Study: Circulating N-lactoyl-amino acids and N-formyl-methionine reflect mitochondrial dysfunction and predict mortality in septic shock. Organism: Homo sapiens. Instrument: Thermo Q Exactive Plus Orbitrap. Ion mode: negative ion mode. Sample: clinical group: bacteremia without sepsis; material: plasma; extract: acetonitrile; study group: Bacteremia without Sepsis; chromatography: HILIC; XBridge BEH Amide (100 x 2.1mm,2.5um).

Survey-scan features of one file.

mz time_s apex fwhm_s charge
189.004 134 6.8e5 16 -
119.050 134 4.3e5 21 -
303.681 134 3.6e5 16 -
301.683 134 2.9e5 16 -
161.009 134 2.0e5 14 -
135.045 134 1.5e5 20 -
106.043 134 7.9e4 18 -
133.061 134 7.6e4 15 -
78.922 134 7.6e4 8 -
221.107 134 7.3e4 16 -
323.026 134 4.5e4 12 -
565.999 134 4.0e4 12 -
221.133 134 3.0e4 8 -
512.070 134 2.7e4 10 -
480.062 134 2.6e4 5 -
241.218 134 2.5e4 60 -
373.177 135 3.7e5 11 1
388.981 135 1.9e5 12 1
602.347 135 8.7e4 29 1
524.088 135 8.2e4 27 -
392.995 135 7.3e4 12 -
390.997 135 7.3e4 12 -
197.057 135 6.6e4 12 -
194.057 135 5.2e4 12 -
401.064 135 3.9e4 7 -
323.007 135 2.7e4 6 -
580.362 136 4.8e5 24 -
582.378 136 3.4e5 29 -
106.044 136 1.0e5 16 -
91.056 136 9.5e4 16 -
115.015 136 8.5e4 12 -
138.875 136 7.2e4 11 -
325.024 136 5.1e4 13 -
113.061 136 4.6e4 22 -
198.114 136 3.6e4 29 -
656.273 136 3.6e4 15 -
535.315 136 3.4e4 16 -
345.132 136 3.0e4 10 -
246.966 136 2.9e4 5 -
442.054 136 2.9e4 12 -
510.253 136 2.7e4 15 -
254.623 137 3.0e5 18 2
165.092 137 2.7e5 19 -
317.106 137 2.2e5 21 -
443.244 137 2.0e5 16 1
111.020 137 1.8e5 13 -
482.078 137 1.3e5 27 1
163.896 137 1.2e5 8 -
165.894 137 1.2e5 7 -
113.036 137 1.0e5 16 -
485.059 137 7.1e4 26 -
91.040 137 6.5e4 18 -
526.315 137 5.5e4 25 -
136.877 137 5.4e4 13 -
264.124 137 5.2e4 17 -
151.076 137 5.1e4 18 -
427.058 137 4.9e4 24 -
279.035 137 4.4e4 5 -
568.362 137 4.3e4 22 -
742.466 137 4.1e4 13 -
316.019 137 4.0e4 5 -
449.255 137 3.9e4 6 -
259.732 137 3.8e4 6 -
257.734 137 3.6e4 5 -
204.818 137 3.2e4 7 -
578.346 139 4.8e5 24 1
319.005 139 4.0e5 9 -
321.003 139 3.4e5 10 -
134.895 139 3.0e5 10 -
303.121 139 2.9e5 19 1
136.892 139 1.2e5 9 -
140.986 139 7.5e4 17 -
139.051 139 6.7e4 14 -
553.334 139 5.4e4 21 -
281.033 139 4.2e4 7 -
135.895 139 3.0e4 15 -
121.077 139 2.9e4 12 -
240.034 139 2.6e4 9 -
241.181 139 2.6e4 14 -
105.038 140 9.0e4 20 -
465.226 140 4.7e4 12 -
279.077 140 4.7e4 9 -
740.451 140 4.7e4 10 -
133.117 140 2.8e4 7 -
108.021 140 2.8e4 10 -
223.134 140 2.7e4 15 -
155.062 140 2.6e4 14 -
537.331 141 5.2e5 22 1
480.312 141 3.2e5 23 -
114.936 141 2.9e5 54 -
243.100 141 2.4e5 12 1
716.451 141 1.9e5 17 1
124.040 141 1.6e5 20 -
199.109 141 1.6e5 12 -
561.331 141 1.1e5 17 -
483.062 141 1.1e5 57 -
140.072 141 6.7e4 18 -
319.095 141 6.6e4 18 -
540.331 141 6.5e4 23 -
557.328 141 6.0e4 20 -
176.817 141 5.3e4 10 -
510.073 141 5.1e4 29 -
135.020 141 4.4e4 92 -
580.326 141 4.1e4 35 -
286.106 141 4.0e4 10 -
318.110 141 3.6e4 13 -
207.075 141 3.5e4 10 -
233.067 141 3.4e4 10 -
180.813 141 3.4e4 11 -
596.357 141 3.0e4 11 -
151.007 141 2.9e4 7 -
101.028 141 2.8e4 9 -
554.303 141 2.7e4 5 -
174.056 142 7.7e5 17 1
275.055 142 3.8e5 10 1
239.079 142 3.3e5 11 -
524.278 142 1.2e5 23 1
500.279 142 1.1e5 20 1
530.302 142 9.0e4 12 -
302.074 142 7.7e4 10 -
125.047 142 7.2e4 12 -
178.815 142 7.0e4 10 -
125.900 142 6.8e4 14 -
259.130 142 6.4e4 10 -
183.027 142 5.2e4 16 -
173.046 142 5.0e4 28 -
235.086 142 4.9e4 10 -
409.236 142 4.6e4 10 -
289.106 142 4.4e4 20 -
407.168 142 3.6e4 5 -
187.109 142 3.4e4 10 -
359.153 142 3.3e4 17 -
252.060 142 2.5e4 7 -
181.054 143 6.4e4 10 -
193.035 143 5.5e4 27 -
241.075 143 4.4e4 9 -
160.040 143 3.0e4 16 -
204.067 145 7.4e5 21 1
481.046 145 3.6e5 30 1
113.024 145 3.4e5 10 -
207.087 145 2.1e5 13 -
552.331 145 1.5e5 24 -
478.295 145 1.1e5 21 1
485.041 145 3.0e4 22 -
130.066 146 4.6e5 17 -
180.013 146 4.2e5 16 1
309.055 146 3.6e5 19 1
171.139 146 1.7e5 39 -
267.109 146 1.2e5 14 -
146.966 146 8.8e4 10 -
265.065 146 7.9e4 19 -
125.900 146 7.7e4 18 -
260.064 146 5.6e4 10 -
119.947 146 4.5e4 9 -
143.021 146 3.2e4 47 -
226.049 146 3.0e4 8 -
167.837 146 2.6e4 6 -
92.928 147 4.4e4 9 -
169.834 147 3.1e4 8 -
94.925 147 3.1e4 6 -
245.061 147 3.0e4 8 -
243.064 149 8.4e4 13 -
160.868 149 4.5e4 11 -
74.962 149 3.5e4 9 -
476.278 150 1.6e5 25 1
311.071 150 9.9e4 31 -
100.986 150 8.7e4 24 -
142.996 150 5.5e4 19 -
265.041 150 4.8e4 9 -
224.057 151 4.1e5 9 1
263.044 151 1.1e5 10 -
98.967 151 9.5e4 20 -
169.123 151 7.3e4 25 -
196.062 151 3.7e4 5 -
122.968 151 3.4e4 15 -
210.932 151 2.9e4 15 -
187.024 151 2.9e4 6 -
158.993 151 2.7e4 11 -
145.051 152 5.5e5 9 1
452.279 152 1.7e5 24 1
512.269 152 1.4e5 11 -
263.077 152 5.6e4 16 -
143.083 152 5.0e4 9 -
153.056 152 4.1e4 24 -
128.072 152 3.7e4 27 -
162.960 152 3.5e4 24 -
159.009 152 3.4e4 11 -
287.089 152 3.1e4 8 -
135.097 152 3.0e4 15 -
92.975 152 2.6e4 13 -
287.612 154 5.7e5 8 2
157.087 154 4.6e5 16 1
437.149 154 4.0e5 31 1
236.093 154 3.2e5 11 1
99.007 154 3.0e5 14 -
176.984 154 2.5e5 9 -
117.929 154 2.4e5 16 -
181.009 154 1.7e5 10 -
204.971 154 1.7e5 11 -
134.973 154 1.5e5 10 -
